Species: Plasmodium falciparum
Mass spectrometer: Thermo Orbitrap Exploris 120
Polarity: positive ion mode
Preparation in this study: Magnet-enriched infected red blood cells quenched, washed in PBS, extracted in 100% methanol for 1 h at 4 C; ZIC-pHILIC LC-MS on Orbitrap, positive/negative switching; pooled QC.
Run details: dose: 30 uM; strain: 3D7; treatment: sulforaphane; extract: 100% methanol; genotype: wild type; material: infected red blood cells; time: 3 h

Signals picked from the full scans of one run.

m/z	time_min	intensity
641.517	2.60	2.5e6
671.425	2.60	2.5e6
697.939	2.60	2.0e6
626.841	2.60	1.8e6
664.545	2.60	1.5e6
711.348	2.60	1.5e6
797.588	2.60	1.5e6
651.635	2.60	1.4e6
807.755	2.60	1.3e6
728.559	2.60	1.2e6
705.445	2.61	2.9e6
656.081	2.61	2.8e6
670.757	2.61	2.7e6
758.225	2.61	2.7e6
644.317	2.61	2.6e6
660.235	2.61	2.2e6
780.239	2.61	2.1e6
747.219	2.61	2.1e6
626.954	2.61	1.9e6
663.319	2.61	1.9e6
619.093	2.61	1.8e6
684.341	2.61	1.5e6
754.362	2.61	1.3e6
669.924	2.61	1.3e6
664.670	2.61	1.2e6
632.127	2.63	2.6e6
640.497	2.63	2.5e6
708.447	2.63	2.4e6
649.410	2.63	2.2e6
624.305	2.63	2.1e6
614.390	2.63	2.0e6
752.597	2.63	1.9e6
632.300	2.65	2.9e6
754.140	2.65	2.8e6
675.926	2.65	2.7e6
627.497	2.65	2.7e6
641.628	2.65	2.5e6
715.451	2.65	2.5e6
648.502	2.65	2.3e6
758.100	2.65	2.3e6
710.337	2.65	2.3e6
752.472	2.65	2.2e6
739.575	2.65	2.1e6
675.426	2.65	2.0e6
813.133	2.65	2.0e6
741.717	2.65	1.5e6
895.271	2.65	1.3e6
702.442	2.66	2.6e6
644.499	2.66	2.6e6
796.623	2.66	2.5e6
706.945	2.66	2.4e6
702.844	2.66	2.3e6
769.232	2.66	2.1e6
650.112	2.66	2.0e6
618.692	2.66	1.6e6
746.969	2.66	1.5e6
663.420	2.66	1.2e6
652.412	2.68	2.9e6
749.248	2.68	2.8e6
680.986	2.68	2.7e6
734.351	2.68	2.7e6
620.393	2.68	2.7e6
680.328	2.68	2.5e6
759.143	2.68	2.4e6
636.904	2.68	2.3e6
698.039	2.68	2.3e6
763.478	2.68	2.2e6
715.510	2.68	2.1e6
709.890	2.68	2.1e6
796.749	2.68	2.0e6
720.253	2.68	1.8e6
818.511	2.68	1.8e6
744.245	2.68	1.7e6
765.527	2.68	1.6e6
646.297	2.68	1.6e6
768.925	2.68	1.4e6
669.798	2.68	1.1e6
760.656	2.68	1.1e6
749.360	2.69	2.4e6
644.226	2.69	2.3e6
651.078	2.69	2.0e6
739.353	2.69	2.0e6
612.389	2.69	1.9e6
710.448	2.69	1.9e6
771.573	2.69	1.8e6
720.231	2.69	1.7e6
621.950	2.69	1.6e6
719.578	2.69	1.6e6
651.747	2.69	1.3e6
694.038	2.71	2.8e6
698.440	2.71	2.5e6
651.190	2.71	2.5e6
857.535	2.71	2.4e6
729.568	2.71	2.2e6
768.590	2.71	2.1e6
628.489	2.71	2.1e6
749.472	2.71	1.9e6
720.454	2.71	1.7e6
802.126	2.71	1.7e6
734.796	2.72	2.9e6
